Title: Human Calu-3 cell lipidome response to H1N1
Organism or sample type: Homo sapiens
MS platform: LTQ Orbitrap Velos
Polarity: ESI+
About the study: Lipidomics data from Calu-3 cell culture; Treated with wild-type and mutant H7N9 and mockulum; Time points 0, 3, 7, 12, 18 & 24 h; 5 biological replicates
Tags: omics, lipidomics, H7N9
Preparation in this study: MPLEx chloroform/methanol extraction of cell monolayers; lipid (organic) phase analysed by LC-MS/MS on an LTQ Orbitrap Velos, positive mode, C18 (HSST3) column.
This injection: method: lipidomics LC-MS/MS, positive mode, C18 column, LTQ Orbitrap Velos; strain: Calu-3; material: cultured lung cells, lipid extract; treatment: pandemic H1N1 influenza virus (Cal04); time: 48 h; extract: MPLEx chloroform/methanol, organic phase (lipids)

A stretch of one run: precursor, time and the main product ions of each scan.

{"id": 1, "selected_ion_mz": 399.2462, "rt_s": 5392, "mzs": [299.107, 381.170, 199.053, 255.213, 339.174, 353.237, 325.219, 355.197, 273.165, 382.171], "intensities": [100, 18, 16, 13, 7, 4, 3, 2, 2, 2]}

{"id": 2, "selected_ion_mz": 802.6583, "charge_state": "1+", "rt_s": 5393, "mzs": [184.116, 742.376, 784.634, 573.446, 714.791, 603.749, 630.672, 739.539, 492.378, 785.752], "intensities": [100, 26, 24, 14, 10, 10, 9, 9, 9, 8]}

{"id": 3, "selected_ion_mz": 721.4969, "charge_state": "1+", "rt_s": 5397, "mzs": [183.987, 703.120, 661.305, 704.396, 703.792, 663.148, 686.637, 677.532, 595.403, 689.467], "intensities": [100, 77, 49, 29, 28, 19, 19, 18, 17, 15]}

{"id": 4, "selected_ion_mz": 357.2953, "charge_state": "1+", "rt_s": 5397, "mzs": [115.037, 357.290, 315.007, 296.917, 287.002, 314.923, 332.936, 273.971, 95.084, 224.975], "intensities": [100, 22, 18, 15, 14, 14, 12, 12, 9, 8]}

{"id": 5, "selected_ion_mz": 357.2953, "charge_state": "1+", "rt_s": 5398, "mzs": [245.125, 339.265, 115.058, 297.158, 133.034, 299.133, 340.170, 227.139, 265.242, 271.993], "intensities": [100, 61, 25, 23, 19, 18, 18, 12, 9, 8]}

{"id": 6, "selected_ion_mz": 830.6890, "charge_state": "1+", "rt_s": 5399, "mzs": [183.952, 812.577, 813.620, 771.801, 574.732, 773.254, 768.889, 546.511, 566.463, 770.534], "intensities": [100, 18, 10, 10, 8, 6, 4, 4, 4, 4]}

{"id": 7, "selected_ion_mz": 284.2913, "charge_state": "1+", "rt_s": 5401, "mzs": [267.124, 266.228, 248.847, 224.104, 242.035, 170.130, 239.053, 169.149, 199.126, 240.062], "intensities": [100, 47, 27, 26, 24, 17, 14, 13, 11, 9]}
